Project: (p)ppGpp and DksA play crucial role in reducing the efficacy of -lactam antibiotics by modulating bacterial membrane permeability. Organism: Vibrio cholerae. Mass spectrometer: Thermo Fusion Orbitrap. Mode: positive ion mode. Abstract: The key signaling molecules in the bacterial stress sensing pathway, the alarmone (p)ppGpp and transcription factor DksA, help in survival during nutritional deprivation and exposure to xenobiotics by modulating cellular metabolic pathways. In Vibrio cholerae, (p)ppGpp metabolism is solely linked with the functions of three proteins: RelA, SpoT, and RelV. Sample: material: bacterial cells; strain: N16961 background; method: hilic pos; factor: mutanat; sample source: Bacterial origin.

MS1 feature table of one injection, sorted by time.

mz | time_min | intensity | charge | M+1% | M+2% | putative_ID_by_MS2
529.385 | 1.28 | 1.7e5 | 1 | 26 | - |
499.338 | 1.28 | 8.5e4 | - | - | - |
716.522 | 1.31 | 1.7e6 | 1 | 42 | 10 | PE 34:2, C39H74NO8P [M+H]+
372.347 | 1.31 | 2.4e5 | 1 | 25 | - |
728.463 | 1.31 | 1.3e5 | 1 | 50 | - |
688.491 | 1.34 | 5.7e6 | 1 | 41 | - |
290.269 | 1.34 | 5.4e6 | 1 | 18 | - | C16H36NO3+
690.508 | 1.34 | 1.9e6 | 1 | 42 | 11 |
485.359 | 1.34 | 1.6e6 | 1 | 25 | 4 | C26H49N2O6+
662.476 | 1.34 | 1.4e6 | 1 | 40 | - |
243.183 | 1.34 | 9.1e5 | 2 | 26 | - |
344.316 | 1.34 | 8.5e5 | - | - | - |
660.460 | 1.34 | 6.0e5 | 1 | 39 | - | PE 30:2, C35H66NO8P [M+H]+
399.358 | 1.34 | 4.7e5 | 1 | 24 | - |
726.447 | 1.34 | 4.0e5 | 1 | 42 | - |
427.389 | 1.34 | 3.3e5 | - | - | - |
351.249 | 1.34 | 2.4e5 | - | - | - |
634.444 | 1.34 | 2.4e5 | - | - | - |
521.335 | 1.34 | 2.4e5 | 1 | 26 | 31 |
704.486 | 1.34 | 1.7e5 | 1 | 39 | - |
346.223 | 1.34 | 1.3e5 | - | - | - |
678.471 | 1.34 | 1.2e5 | - | - | - |
205.134 | 1.34 | 1.1e5 | - | - | - |
706.503 | 1.34 | 1.1e5 | - | - | - |
334.295 | 1.34 | 1.1e5 | - | - | - |
585.375 | 1.34 | 1.0e5 | - | - | - |
700.431 | 1.34 | 9.4e4 | - | - | - |
200.201 | 1.34 | 8.2e4 | - | - | - |
272.259 | 1.34 | 7.4e4 | - | - | - |
304.300 | 1.37 | 8.2e7 | 1 | 22 | 2 | C21H38N [M]+
274.274 | 1.37 | 3.7e7 | 1 | 18 | 1 |
332.331 | 1.37 | 3.3e7 | 1 | 25 | 3 |
330.337 | 1.37 | 2.9e7 | 1 | 22 | - | C20H44NO2+
302.306 | 1.37 | 2.6e7 | 1 | 19 | - |
318.300 | 1.37 | 5.2e6 | 1 | 18 | 1 |
454.293 | 1.37 | 4.2e6 | 1 | 22 | 3 | LPE 16:0, C21H44NO7P [M+H]+
374.363 | 1.37 | 3.8e6 | 1 | 22 | 3 |
356.352 | 1.37 | 3.7e6 | 1 | 23 | - |
358.368 | 1.37 | 3.5e6 | 1 | 26 | 9 | C22H48NO2+
346.332 | 1.37 | 2.7e6 | 1 | 22 | - |
258.279 | 1.37 | 1.8e6 | 1 | 17 | - |
452.277 | 1.37 | 1.1e6 | 1 | 19 | - | LPE 16:1, C21H42NO7P [M+H]+
402.394 | 1.37 | 1.0e6 | 1 | 28 | - |
286.310 | 1.37 | 9.2e5 | 1 | 20 | - | C18H40NO+
480.308 | 1.37 | 7.3e5 | 1 | 22 | - | LPE 18:1, C23H46NO7P [M+H]+
400.379 | 1.37 | 3.5e5 | 1 | 30 | - |
372.243 | 1.37 | 3.3e5 | 1 | 22 | - |
316.321 | 1.37 | 3.2e5 | 1 | 34 | - |
284.331 | 1.37 | 2.8e5 | - | - | - |
492.249 | 1.37 | 2.7e5 | 1 | 24 | - |
256.300 | 1.37 | 2.4e5 | - | - | - |
362.327 | 1.37 | 2.0e5 | - | - | - |
426.261 | 1.37 | 1.9e5 | - | - | - |
364.261 | 1.37 | 1.7e5 | - | - | - |
306.264 | 1.37 | 1.5e5 | 1 | 21 | - |
354.337 | 1.37 | 1.4e5 | - | - | - |
362.759 | 1.37 | 1.4e5 | 2 | 51 | - |
288.290 | 1.37 | 1.4e5 | - | - | - |
718.504 | 1.37 | 1.1e5 | - | - | - |
314.342 | 1.37 | 1.1e5 | - | - | - |
342.373 | 1.37 | 1.0e5 | - | - | - |
344.353 | 1.37 | 1.0e5 | - | - | - |
272.295 | 1.37 | 1.0e5 | - | - | - |
504.850 | 1.37 | 8.5e4 | - | - | - |
212.237 | 1.37 | 8.1e4 | - | - | - |
650.396 | 1.37 | 7.9e4 | 2 | 50 | - |
300.326 | 1.37 | 7.8e4 | - | - | - |
228.269 | 1.37 | 7.6e4 | - | - | - |
418.389 | 1.37 | 7.5e4 | - | - | - |
242.284 | 1.37 | 7.3e4 | - | - | - |
246.243 | 1.40 | 2.7e6 | 1 | 16 | 1 | C14H32NO2+
230.248 | 1.40 | 1.5e6 | 1 | 18 | - |
244.263 | 1.40 | 1.8e5 | - | - | - |
358.228 | 1.40 | 1.5e5 | - | - | - |
312.326 | 1.40 | 9.1e4 | - | - | - |
645.938 | 1.40 | 7.4e4 | 2 | 94 | - |
530.205 | 1.40 | 7.3e4 | - | - | - |
340.260 | 1.46 | 2.8e5 | 1 | 20 | - | C18H34N3O3+
453.344 | 1.46 | 2.2e5 | 1 | 22 | 3 | C24H45N4O4+
227.175 | 1.49 | 3.1e5 | 1 | 12 | - | C12H23N2O2+
262.238 | 1.49 | 1.5e5 | 1 | 16 | - |
288.253 | 1.49 | 1.4e5 | 1 | 16 | - |
285.229 | 1.49 | 1.2e5 | 1 | 18 | - |
566.428 | 1.49 | 1.1e5 | 1 | 31 | - |
265.131 | 1.49 | 7.5e4 | 1 | 12 | - |
298.097 | 1.52 | 6.3e5 | 1 | 13 | 4 | 5'-methylthioadenosine, C11H15N5O3S [M+H]+
296.135 | 1.55 | 4.1e5 | 1 | 13 | - |
136.940 | 1.55 | 1.3e5 | - | - | - |
114.893 | 1.55 | 7.8e4 | - | - | - |
218.212 | 1.58 | 1.1e6 | 1 | 13 | - |
112.896 | 1.58 | 2.3e5 | - | - | - |
192.159 | 1.61 | 1.3e5 | 1 | 12 | - | Triisopropanolamine, C9H21NO3 [M+H]+
79.021 | 1.69 | 9.5e5 | 1 | 3 | 6 |
754.926 | 1.72 | 1.3e5 | - | - | - |
756.923 | 1.72 | 1.1e5 | - | - | - |
752.929 | 1.75 | 9.3e4 | - | - | - |
358.980 | 1.78 | 9.0e4 | - | - | - |
311.099 | 1.84 | 3.8e5 | 1 | 13 | - | C12H15N4O6+
730.002 | 1.96 | 1.4e5 | 1 | 7 | - |
733.996 | 2.05 | 3.4e5 | - | - | - |
